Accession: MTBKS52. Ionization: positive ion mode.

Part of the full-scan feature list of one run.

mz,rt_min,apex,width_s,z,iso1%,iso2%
182.966,13.86,3.1e1,7,-,-,-
110.021,13.86,2.0e1,10,-,-,-
113.967,13.86,1.9e1,11,-,-,-
100.961,13.86,1.3e1,10,-,-,-
438.356,13.86,6.1e0,6,-,-,-
112.519,13.87,3.3e1,7,-,-,-
552.524,13.88,8.5e0,8,-,-,-
620.548,13.88,6.9e0,4,-,-,-
861.361,13.88,5.1e0,5,-,-,-
312.244,13.89,3.0e1,4,-,-,-
340.343,13.89,2.1e1,6,-,-,-
101.969,13.89,1.0e1,8,-,-,-
101.075,13.90,2.1e1,14,-,-,-
245.874,13.90,1.7e1,5,-,-,-
895.318,13.90,1.2e1,5,-,-,-
102.138,13.90,5.1e0,4,-,-,-
115.970,13.91,3.0e1,10,-,-,-
840.426,13.91,1.2e1,7,-,-,-
408.338,13.91,1.1e1,5,-,-,-
243.883,13.92,3.6e1,3,-,-,-
399.291,13.92,1.2e1,5,-,-,-
560.464,13.92,6.1e0,4,-,-,-
112.082,13.93,5.1e0,4,-,-,-
145.958,13.94,2.3e1,18,-,-,-
646.589,13.94,6.1e0,5,-,-,-
608.574,13.94,6.1e0,4,-,-,-
839.415,13.94,2.9e1,8,-,-,-
355.268,13.94,6.7e0,4,-,-,-
408.355,13.94,6.1e0,4,-,-,-
149.019,13.94,5.3e0,5,-,-,-
158.961,13.95,1.7e1,3,-,-,-
443.299,13.96,9.1e0,4,-,-,-
650.592,13.96,5.1e0,8,-,-,-
140.996,13.97,4.5e1,23,-,-,-
100.017,13.97,2.1e1,7,-,-,-
137.969,13.97,1.0e1,4,-,-,-
141.959,13.99,2.3e1,7,-,-,-
138.984,13.99,1.2e1,5,-,-,-
114.016,13.99,1.0e1,5,-,-,-
476.405,13.99,6.1e0,5,-,-,-
839.439,14.00,2.3e1,4,-,-,-
897.326,14.00,9.0e0,5,-,-,-
576.386,14.00,7.1e0,3,-,-,-
142.988,14.00,1.8e1,2,-,-,-
101.509,14.00,1.1e1,5,-,-,-
619.386,14.00,9.1e0,3,-,-,-
101.013,14.00,9.1e0,7,-,-,-
144.986,14.01,1.3e1,5,-,-,-
112.977,14.01,8.1e0,5,-,-,-
112.093,14.02,5.1e0,6,-,-,-
663.431,14.03,7.1e0,4,-,-,-
284.907,14.04,2.3e1,6,-,-,-
167.981,14.04,6.1e0,6,-,-,-
115.968,14.05,2.8e1,11,-,-,-
158.960,14.06,1.5e1,5,-,-,-
256.898,14.07,1.0e1,4,-,-,-
632.538,14.07,6.6e0,4,-,-,-
492.419,14.07,6.1e0,5,-,-,-
494.438,14.07,5.1e0,4,-,-,-
443.306,14.08,1.7e1,4,-,-,-
102.136,14.08,5.1e0,4,-,-,-
113.017,14.09,3.3e1,4,-,-,-
186.975,14.10,3.3e1,7,-,-,-
896.342,14.10,1.2e1,5,-,-,-
595.548,14.10,7.1e0,4,-,-,-
115.965,14.11,2.7e1,5,-,-,-
263.232,14.11,2.4e1,4,-,-,-
113.969,14.11,1.5e1,9,-,-,-
101.514,14.11,1.3e1,6,-,-,-
149.022,14.11,1.1e1,4,-,-,-
128.953,14.11,8.1e0,3,-,-,-
101.077,14.12,2.1e1,5,-,-,-
244.886,14.12,5.7e0,4,-,-,-
112.523,14.13,3.6e1,21,-,-,-
337.257,14.13,2.5e1,5,-,-,-
142.992,14.13,2.2e1,8,-,-,-
110.021,14.13,1.8e1,16,-,-,-
263.224,14.13,1.7e1,4,-,-,-
356.263,14.13,9.1e0,4,-,-,-
391.266,14.14,7.5e0,7,-,-,-
535.275,14.15,5.4e0,4,-,-,-
285.904,14.16,8.1e0,6,-,-,-
247.868,14.16,7.1e0,4,-,-,-
618.569,14.17,9.1e0,6,-,-,-
243.881,14.18,4.2e1,4,-,-,-
114.020,14.18,1.4e1,3,-,-,-
337.127,14.18,1.4e1,3,-,-,-
158.983,14.18,1.1e1,5,-,-,-
182.963,14.19,2.9e1,5,-,-,-
115.972,14.19,2.7e1,3,-,-,-
245.874,14.19,2.2e1,6,-,-,-
337.133,14.19,1.6e1,4,-,-,-
101.971,14.19,5.1e0,6,-,-,-
335.132,14.20,3.7e1,5,-,-,-
311.245,14.20,1.1e1,3,-,-,-
896.365,14.20,1.0e1,5,-,-,-
895.343,14.22,2.1e1,14,-,-,-
142.991,14.22,1.7e1,7,-,-,-
313.903,14.22,8.0e0,3,-,-,-
100.958,14.22,9.1e0,5,-,-,-
